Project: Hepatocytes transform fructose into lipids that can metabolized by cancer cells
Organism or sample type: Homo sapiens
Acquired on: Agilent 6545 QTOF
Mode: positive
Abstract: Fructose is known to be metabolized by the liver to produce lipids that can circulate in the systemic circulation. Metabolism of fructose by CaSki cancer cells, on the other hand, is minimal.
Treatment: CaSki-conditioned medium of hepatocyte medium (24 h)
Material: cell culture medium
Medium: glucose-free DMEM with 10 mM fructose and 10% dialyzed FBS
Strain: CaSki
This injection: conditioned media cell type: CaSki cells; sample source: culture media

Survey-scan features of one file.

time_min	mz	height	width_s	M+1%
3.64	517.4	5.0e2	15	-
3.66	543.4	3.3e2	4	-
3.69	284.3	6.2e2	8	-
3.69	620.4	3.1e2	5	-
3.69	1254.7	2.9e2	3	-
3.70	226.3	3.8e2	7	-
3.71	990.7	2.4e2	6	-
3.73	412.9	4.0e2	13	-
3.74	332.3	6.1e2	11	-
3.74	566.8	3.0e2	7	-
3.77	1452.7	3.1e2	10	-
3.78	760.5	3.5e2	5	-
3.79	362.3	5.1e2	10	-
3.79	660.5	2.8e2	3	-
3.81	253.2	2.8e2	3	-
3.82	562.4	3.8e2	2	-
3.83	530.4	4.3e2	8	-
3.83	265.3	3.6e2	7	-
3.84	258.3	5.1e2	7	-
3.84	760.5	4.3e2	5	-
3.84	1342.7	3.0e2	5	-
3.86	532.4	2.7e2	4	-
3.88	590.4	4.0e2	5	-
3.88	588.8	3.9e2	73	-
3.88	467.4	4.6e2	7	-
3.88	562.4	3.9e2	9	-
3.90	617.4	4.7e2	7	-
3.91	848.5	2.9e2	6	-
3.94	572.4	3.4e2	5	-
3.94	488.4	3.3e2	5	-
3.97	568.4	5.0e2	7	-
3.97	283.2	2.7e2	4	-
3.98	716.4	3.6e2	15	-
3.98	764.8	2.8e2	4	-
4.00	520.3	6.0e2	6	-
4.01	546.4	4.4e2	11	-
4.01	516.4	3.7e2	4	-
4.02	1518.6	3.1e2	6	-
4.03	412.9	4.2e2	31	-
4.04	566.8	3.4e2	6	-
4.05	401.3	4.9e2	7	-
4.05	521.3	2.4e2	4	-
4.06	524.4	5.8e2	13	-
4.07	892.5	3.0e2	13	-
4.09	516.4	2.5e2	4	-
4.11	353.3	4.1e2	5	-
4.12	422.4	4.0e2	7	-
4.13	502.9	5.0e2	2	-
4.13	195.1	2.8e2	2	-
4.13	672.4	2.8e2	3	-
4.14	616.5	2.9e2	4	-
4.16	548.3	4.1e2	7	-
4.17	534.3	4.7e2	7	-
4.17	502.4	5.7e2	11	-
4.17	716.4	3.6e2	10	-
4.18	942.6	4.5e2	8	-
4.18	1342.7	2.7e2	9	-
4.19	447.2	4.9e2	8	-
4.21	298.3	3.6e2	8	-
4.22	458.3	5.1e2	10	-
4.22	308.3	3.6e2	6	-
4.22	899.6	2.9e2	6	-
4.23	283.3	3.9e2	3	-
4.23	848.5	3.8e2	21	-
4.24	572.4	3.3e2	3	-
4.25	390.9	3.8e2	24	-
4.25	814.8	2.7e2	4	-
4.26	247.2	3.4e2	5	-
4.28	610.8	3.1e2	9	-
4.30	543.4	3.9e2	4	-
4.30	1166.7	3.1e2	15	-
4.30	892.5	3.0e2	8	-
4.35	588.8	4.2e2	21	-
4.35	616.5	2.7e2	5	-
4.37	716.4	3.7e2	8	-
4.38	284.3	5.5e2	10	-
4.38	327.1	2.8e2	4	-
4.41	811.6	5.6e2	13	-
4.41	456.2	2.9e2	5	-
4.46	617.4	3.6e2	11	-
4.47	544.5	5.8e2	9	-
4.47	265.3	4.6e2	8	-
4.47	1474.7	3.3e2	13	-
4.48	473.5	3.5e2	4	-
4.50	688.5	4.8e2	10	-
4.51	595.4	3.4e2	6	-
4.52	497.3	3.9e2	5	-
4.54	716.4	3.1e2	12	-
4.55	588.8	3.3e2	6	-
4.56	1496.6	3.4e2	10	-
4.56	638.8	2.5e2	4	-
4.56	286.3	3.9e2	10	-
4.58	528.4	2.9e2	8	-
4.59	573.9	4.7e2	7	-
4.59	579.3	3.8e2	3	-
4.59	610.8	3.2e2	7	-
4.59	534.3	3.1e2	4	-
4.59	680.5	2.9e2	4	-
4.60	283.3	6.3e2	11	-
4.61	383.2	3.2e2	8	-
